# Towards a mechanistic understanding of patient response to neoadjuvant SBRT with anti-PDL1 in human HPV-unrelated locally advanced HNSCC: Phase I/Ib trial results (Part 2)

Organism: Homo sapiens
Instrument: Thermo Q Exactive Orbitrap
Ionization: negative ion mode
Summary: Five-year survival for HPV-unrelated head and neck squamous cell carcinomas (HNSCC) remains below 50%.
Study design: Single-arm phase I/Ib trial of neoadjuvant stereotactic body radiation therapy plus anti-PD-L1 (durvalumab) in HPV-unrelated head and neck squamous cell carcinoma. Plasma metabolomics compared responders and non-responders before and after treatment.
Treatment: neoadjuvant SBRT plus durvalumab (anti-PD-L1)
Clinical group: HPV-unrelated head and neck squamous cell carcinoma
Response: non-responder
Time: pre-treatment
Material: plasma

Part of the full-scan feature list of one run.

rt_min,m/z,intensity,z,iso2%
0.66,350.963,3.1e5,-,-
0.66,378.956,3.0e5,-,-
0.66,512.972,2.8e5,-,-
0.66,186.037,2.6e5,-,-
0.66,526.987,2.4e5,-,-
0.66,446.943,2.2e5,-,-
0.66,364.940,2.2e5,-,-
0.66,460.958,2.1e5,-,-
0.66,416.954,2.0e5,-,-
0.66,141.016,4.6e7,1,1
0.66,167.020,4.4e7,1,1
0.66,179.055,3.9e7,1,1
0.66,101.023,7.2e6,1,-
0.66,119.034,6.8e6,1,-
0.66,225.061,6.7e6,1,14
0.66,113.023,6.0e6,1,-
0.66,161.044,5.9e6,1,-
0.66,103.039,5.9e6,1,-
0.66,71.012,5.2e6,1,-
0.66,239.077,4.9e6,1,-
0.66,223.019,4.8e6,1,1
0.66,143.034,4.7e6,1,-
0.66,305.023,4.4e6,1,2
0.66,359.119,2.9e6,-,-
0.66,209.004,2.7e6,1,-
0.66,387.026,2.5e6,1,-
0.66,131.034,1.7e6,-,-
0.66,177.039,1.6e6,-,-
0.66,88.039,1.6e6,-,-
0.66,321.080,1.5e6,1,-
0.66,149.044,1.2e6,-,-
0.66,469.029,1.1e6,-,-
0.66,455.014,1.1e6,-,-
0.66,249.024,9.7e5,-,-
0.66,170.042,8.4e5,-,-
0.66,118.050,7.5e5,-,-
0.66,312.823,7.2e5,-,-
0.66,85.028,7.0e5,-,-
0.66,283.103,6.7e5,-,-
0.66,307.065,6.4e5,-,-
0.66,185.042,6.1e5,-,-
0.66,159.029,6.0e5,-,-
0.66,168.017,6.0e5,-,-
0.66,74.023,5.7e5,-,-
0.66,156.027,5.7e5,-,-
0.66,98.023,4.8e5,-,-
0.66,261.059,4.6e5,-,-
0.66,235.008,4.4e5,-,-
0.66,175.024,4.3e5,-,-
0.66,551.032,4.0e5,1,-
0.66,125.023,3.8e5,-,-
0.66,403.083,3.5e5,-,-
0.66,325.125,3.4e5,-,-
0.66,268.104,3.4e5,-,-
0.66,174.087,3.3e5,-,-
0.66,277.033,3.2e5,-,-
0.66,99.007,3.0e5,-,-
0.66,181.070,2.9e5,-,-
0.66,309.068,2.3e5,-,-
0.66,73.028,2.3e5,-,-
0.66,271.006,2.3e5,-,-
0.66,127.995,2.3e5,-,-
0.66,285.989,2.2e5,-,-
0.66,69.008,2.1e5,-,-
0.66,65.013,2.0e5,-,-
0.67,154.061,1.3e6,1,-
0.67,102.055,2.4e5,-,-
0.67,196.058,9.0e5,-,-
0.67,182.042,4.3e5,-,-
0.68,129.054,1.1e7,1,-
0.68,197.031,1.1e7,1,3
0.68,130.086,1.0e7,1,-
0.68,116.070,8.9e6,1,-
0.68,212.002,4.7e6,-,-
0.68,198.074,3.9e6,1,-
0.68,180.066,3.7e6,-,-
0.68,115.039,3.3e6,1,-
0.68,114.055,3.1e6,1,-
0.68,223.082,2.8e6,1,-
0.68,112.050,2.6e6,-,-
0.68,117.054,2.4e6,-,-
0.68,224.061,2.1e6,-,-
0.68,212.090,2.0e6,-,-
0.68,137.023,1.9e6,-,-
0.68,184.058,1.5e6,-,-
0.68,178.050,1.3e6,-,-
0.68,209.066,1.2e6,-,-
0.68,172.990,1.0e6,1,-
0.68,238.077,9.0e5,-,-
0.68,263.104,7.8e5,-,-
0.68,163.060,7.7e5,-,-
0.68,173.986,7.6e5,-,-
0.68,243.062,7.5e5,-,-
0.68,296.135,7.1e5,-,-
0.68,280.078,5.9e5,-,-
0.68,310.151,5.2e5,-,-
0.68,148.043,5.1e5,-,-
0.68,211.058,4.8e5,-,-
0.68,362.081,4.7e5,-,-
0.68,135.030,4.7e5,-,-
0.68,100.021,4.6e5,-,-
0.68,188.986,4.5e5,-,-
0.68,131.070,4.4e5,-,-
0.68,194.045,4.3e5,-,-
0.68,144.011,4.2e5,-,-
0.68,181.050,4.0e5,-,-
0.68,165.004,3.9e5,-,-
0.68,294.093,3.2e5,-,-
0.68,348.065,3.1e5,-,-
0.68,151.039,3.0e5,-,-
0.68,262.070,3.0e5,-,-
0.68,266.062,2.9e5,-,-
0.68,146.081,2.7e5,-,-
0.68,174.029,2.4e5,-,-
0.68,154.025,2.3e5,-,-
0.68,339.075,2.2e5,-,-
0.68,199.058,2.2e5,-,-
0.68,121.028,6.9e5,-,-
0.69,164.071,2.4e6,1,-
0.69,246.075,5.0e5,-,-
0.71,127.000,2.2e7,1,1
0.71,112.984,5.6e6,-,-
0.71,291.007,4.0e6,1,-
0.71,373.010,2.6e6,1,-
0.71,276.992,2.2e6,1,2
0.71,156.990,1.7e6,1,7
0.71,194.988,1.1e6,1,-
0.71,388.984,9.9e5,-,-
0.71,440.998,8.9e5,-,-
0.71,320.997,8.4e5,1,-
0.71,142.974,8.3e5,-,-
0.71,306.981,8.1e5,1,8
0.71,403.000,7.9e5,1,-
0.71,113.023,7.8e5,-,-
0.71,203.082,6.7e5,1,-
0.71,470.987,6.4e5,1,7
0.71,523.001,6.2e5,1,-
0.71,537.016,6.0e5,-,-
0.71,485.003,4.6e5,-,-
0.71,552.991,4.1e5,1,-
0.71,292.966,3.6e5,-,-
0.71,634.994,2.9e5,-,-
0.71,619.020,2.8e5,1,-
0.71,687.007,1.9e5,1,-
0.71,605.004,2.7e5,-,-
0.71,567.006,2.6e5,-,-
0.74,358.995,1.8e6,1,4
0.74,344.979,7.8e5,-,-
0.74,374.969,6.0e5,1,7
0.74,456.972,4.6e5,1,-
0.74,426.982,4.4e5,1,-
0.74,538.975,4.3e5,1,-
0.74,145.097,3.7e5,1,-
0.74,508.985,3.5e5,1,8
0.74,360.953,3.0e5,-,-
0.74,620.978,2.7e5,1,-
0.74,524.959,2.7e5,1,9
0.74,442.956,2.5e5,-,-
0.74,606.962,2.3e5,-,-
0.74,590.988,2.0e5,1,-
0.74,412.967,2.0e5,-,-
0.74,262.976,7.7e5,1,-
0.74,187.006,7.0e5,1,-
0.74,330.964,2.6e5,1,-
0.75,180.972,2.4e5,-,-
0.75,248.960,2.0e5,-,-
0.77,99.005,1.2e6,1,-
0.77,181.009,5.0e5,1,-
0.77,113.021,3.6e5,-,-
0.77,128.958,3.0e5,-,-
0.77,248.997,2.9e5,-,-
0.77,316.984,2.6e5,-,-
0.77,331.000,2.4e5,-,-
0.77,246.981,2.1e5,-,-
0.77,263.012,2.1e5,-,-
0.77,234.981,2.1e5,-,-
0.78,166.993,4.3e5,-,-
0.78,300.953,1.9e5,-,-
0.79,84.989,7.2e5,-,-
0.79,218.949,6.3e5,1,18
0.79,232.965,4.3e5,1,-
0.79,152.977,3.0e5,-,-
0.79,286.937,2.0e5,-,-
0.79,190.954,6.1e5,1,7
0.79,234.924,2.9e5,-,-
0.79,258.942,2.6e5,-,-
0.80,206.928,2.5e5,-,-
0.80,204.970,2.4e5,-,-
0.81,162.959,5.2e5,-,-
0.81,228.931,2.8e5,-,-
0.81,100.984,2.6e5,-,-
0.81,188.938,2.4e5,-,-
0.81,244.905,2.3e5,-,-
0.81,204.913,2.0e5,-,-
0.83,178.933,2.1e5,-,-
0.87,180.066,6.3e5,1,-
0.88,130.086,3.4e6,1,-
0.95,134.893,4.7e5,-,-
0.95,91.029,1.9e5,-,-
0.96,75.007,2.6e5,-,-
0.96,94.979,2.5e5,-,-
1.14,91.029,2.5e5,-,-
1.29,68.013,4.1e5,-,-
1.29,74.023,2.7e5,-,-
1.31,100.998,2.7e5,-,-
1.33,164.071,1.1e6,-,-
1.34,129.054,7.5e5,1,-
1.34,92.024,2.7e5,-,-
1.42,85.003,2.3e5,1,-
1.47,380.714,2.2e5,-,-
1.47,91.029,2.0e5,-,-
1.53,91.029,1.9e5,-,-
1.64,126.904,3.6e6,-,-
1.65,115.050,4.9e5,1,-
1.65,98.023,3.9e5,1,-
1.65,113.034,3.6e5,-,-
1.72,263.104,9.6e5,1,-
1.72,137.023,3.8e5,1,-
1.72,325.096,2.1e5,-,-
1.72,194.045,5.6e5,1,-
1.72,204.066,3.7e5,-,-
1.73,203.082,1.6e7,1,-
1.73,212.002,9.1e6,1,4
1.73,224.061,3.3e6,2,-
1.73,83.024,2.4e6,1,2
1.73,179.056,1.9e6,1,-
1.73,172.990,1.3e6,1,-
1.73,238.077,1.3e6,2,-
1.73,103.013,1.3e6,1,-
1.73,312.823,8.4e5,-,-
1.73,271.070,8.1e5,-,-
1.73,109.039,4.9e5,1,-
1.73,86.023,3.9e5,-,-
1.73,174.055,3.6e5,-,-
1.73,97.039,3.4e5,1,-
1.73,91.029,3.3e5,1,6
1.73,82.028,3.1e5,-,-
1.73,202.050,2.9e5,-,-
1.73,225.059,2.6e5,-,-
1.73,124.050,2.4e5,-,-
1.73,232.059,2.4e5,-,-
1.73,213.113,1.9e5,1,-
1.74,121.028,9.5e5,1,-
1.74,541.265,3.6e5,-,-
1.74,256.155,3.1e5,1,-
1.74,225.069,3.0e5,-,-
1.74,153.018,2.9e5,-,-
1.74,539.250,2.7e5,1,-
1.74,188.951,2.5e5,-,-
1.74,157.122,2.1e5,1,-
1.74,143.070,1.9e5,-,-
1.74,188.006,2.5e5,-,-
1.74,178.066,2.4e5,-,-
1.74,385.169,2.0e5,-,-
1.75,187.006,6.9e7,1,4
1.75,254.623,1.2e6,2,-
1.75,279.614,8.3e5,2,-
1.75,168.988,7.6e5,-,-
1.75,107.048,5.8e5,-,-
1.75,263.628,5.1e5,2,-
1.75,270.171,3.4e5,-,-
1.75,212.979,2.8e5,-,-
1.75,280.622,7.7e5,2,-
1.75,157.086,5.5e5,1,-
1.75,217.002,3.3e5,1,-
1.76,309.101,4.0e6,1,4
1.76,255.631,9.5e5,2,-
1.76,174.955,7.3e5,1,-
1.76,599.205,6.0e5,1,35
1.76,188.971,5.4e5,1,-
1.76,383.153,3.9e5,-,-
1.76,220.093,3.3e5,2,-
1.76,199.006,3.3e5,-,-
1.76,215.001,3.0e5,-,-
1.76,448.009,2.3e5,-,-
1.76,148.039,2.3e5,-,-
1.77,245.049,7.2e5,-,-
1.77,328.162,2.7e5,-,-
1.78,553.248,8.2e5,1,-
1.78,464.004,5.6e5,1,-
1.78,221.081,3.6e5,-,-
1.79,432.014,8.1e5,-,-
1.79,214.144,6.4e5,1,-
1.79,159.102,5.7e5,1,-
1.79,206.942,3.4e5,-,-
1.79,248.080,2.0e5,2,-
1.80,239.077,5.5e6,1,7
1.80,285.083,3.1e6,1,6
1.80,299.099,1.6e6,1,2
1.80,116.927,8.4e5,-,-
1.80,185.117,7.6e5,1,-
1.80,299.044,5.6e5,-,-
1.80,240.077,3.7e5,1,-
1.80,367.158,1.1e6,1,-
1.80,215.128,5.1e5,1,-
1.81,498.289,3.6e5,1,-
1.81,397.205,3.4e5,1,-
1.82,369.174,5.0e5,1,-
1.82,423.185,2.5e6,1,3
1.82,171.102,5.9e5,1,-
1.82,183.138,3.6e5,-,-
1.82,246.905,2.4e5,-,-
1.82,244.908,2.3e5,-,-
1.83,448.307,9.1e5,1,4
1.83,507.223,7.2e5,1,-
1.83,275.054,5.6e5,-,-
1.83,253.108,4.4e5,2,-
1.83,425.201,3.4e5,1,-
1.83,146.024,3.4e5,1,-
1.83,115.075,2.4e5,1,-
1.83,277.051,2.1e5,1,-
1.83,227.128,2.0e5,1,-
1.84,228.160,9.9e5,1,-
1.84,134.893,4.1e5,-,-
1.85,173.117,6.8e5,1,-
1.87,144.044,5.9e5,1,-
1.87,165.040,2.8e5,-,-
1.88,229.144,5.2e5,1,-
1.88,241.144,4.8e5,1,-
1.89,242.176,6.7e6,1,1
1.89,261.015,2.6e6,1,4
1.89,221.121,2.0e6,1,4
1.89,207.105,5.8e5,1,-
1.91,277.184,5.4e5,1,-
1.92,382.068,1.7e6,1,4
1.92,297.153,5.6e5,1,5
1.92,229.996,3.4e5,-,-
1.93,265.148,1.9e6,1,4
1.93,540.331,2.7e5,1,5
1.93,554.346,2.5e5,1,4
1.94,398.062,2.6e6,1,3
1.94,243.160,1.9e6,1,-
1.94,291.200,5.3e5,1,-
1.94,568.362,4.3e5,1,6
1.94,582.378,4.0e5,1,6
1.94,333.207,2.5e5,-,-
1.94,351.203,2.4e5,1,-
1.94,311.169,1.1e6,1,4
1.95,309.174,2.0e5,1,-
1.96,267.124,3.0e5,1,-
1.97,325.184,1.4e6,1,4
1.97,293.179,3.4e5,-,-
1.98,165.091,4.3e5,1,-
1.99,339.200,5.7e5,1,4
2.01,293.176,3.5e5,1,-
2.02,540.330,5.1e5,1,6
2.02,554.346,4.4e5,1,6
2.05,239.059,2.2e5,-,-
2.06,143.106,2.2e5,1,-
2.13,157.122,7.8e5,1,-
2.17,103.016,3.2e5,-,-
2.19,136.050,2.6e5,-,-
2.19,148.050,2.3e5,-,-
2.20,90.008,2.8e6,1,-
2.20,147.030,2.4e6,1,2
2.20,93.008,1.6e6,1,-
2.20,124.014,1.6e6,-,-
2.20,122.035,1.5e6,1,-
2.20,108.019,1.4e6,-,-
2.20,99.019,1.1e6,-,-
2.20,134.035,9.1e5,1,3
2.20,100.998,8.9e5,-,-
2.20,118.003,8.6e5,1,-
2.20,174.041,6.8e5,1,6
2.20,132.019,6.3e5,-,-
2.20,66.008,6.3e5,-,-
2.20,161.046,6.2e5,1,-
2.20,123.030,4.9e5,-,-
2.20,69.008,4.8e5,-,-
2.20,97.003,4.7e5,-,-
2.20,186.041,4.6e5,1,7
2.20,163.025,4.5e5,-,-
2.20,94.003,4.5e5,-,-
2.20,135.030,4.5e5,-,-
2.20,107.011,4.2e5,-,-
2.20,107.024,4.2e5,-,-
2.20,80.000,3.9e5,-,-
2.20,172.025,3.8e5,1,20
2.20,121.051,3.8e5,-,-
2.20,149.046,3.7e5,-,-
2.20,95.024,3.5e5,-,-
2.20,188.057,3.0e5,-,-
2.20,121.027,3.0e5,-,-
2.20,138.030,2.9e5,-,-
2.20,136.014,2.9e5,-,-
2.20,110.035,2.6e5,-,-
2.20,121.014,2.4e5,-,-
2.20,106.003,2.4e5,-,-
2.20,132.030,2.3e5,-,-
2.20,150.030,2.2e5,-,-
2.20,109.003,2.1e5,-,-
2.20,123.019,2.1e5,-,-
2.20,82.016,2.0e5,-,-
2.20,68.013,1.9e5,-,-
2.20,102.008,4.8e5,-,-
2.20,171.138,3.4e5,-,-
2.20,119.024,3.2e5,-,-
2.20,171.030,3.0e5,-,-
2.20,198.041,2.9e5,-,-
2.20,144.030,2.9e5,-,-
